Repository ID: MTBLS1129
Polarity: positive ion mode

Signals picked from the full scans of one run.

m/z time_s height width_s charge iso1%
594.528 231 5.2e3 2 - -
866.661 231 2.1e4 3 1 18
867.472 231 7.7e3 2 - -
874.653 231 4.4e3 2 - -
866.865 232 2.6e4 2 - -
867.066 232 2.0e4 2 - -
867.266 232 1.4e4 2 - -
866.469 232 8.5e3 3 - -
847.460 232 5.1e3 3 - -
778.419 232 4.6e3 2 - -
218.974 232 4.4e3 34 - -
126.994 233 5.1e3 3 - -
272.933 234 8.8e3 10 - -
126.992 234 5.2e3 4 - -
232.927 234 7.9e3 18 - -
177.952 235 6.1e3 38 - -
786.592 235 6.7e3 16 - -
884.479 235 4.8e3 2 - -
290.945 235 4.5e3 21 - -
255.945 236 1.3e4 22 - -
399.769 236 5.9e3 17 - -
760.581 237 1.6e4 24 - -
288.214 237 7.0e3 2 - -
782.567 238 6.9e3 12 - -
232.930 238 6.9e3 2 - -
867.434 239 8.9e3 2 - -
867.034 239 8.1e3 2 - -
867.639 239 6.9e3 2 - -
867.840 239 4.5e3 2 - -
866.832 239 4.4e3 2 - -
867.233 239 9.4e3 3 - -
761.584 240 7.0e3 13 - -
714.371 240 4.5e3 2 3 100
316.053 241 1.6e4 2 - -
318.877 241 1.4e4 1 - -
231.907 241 1.0e4 111 - -
229.142 241 5.1e3 3 - -
232.135 241 7.6e3 3 - -
90.526 241 4.5e3 139 - -
257.979 241 4.4e3 4 - -
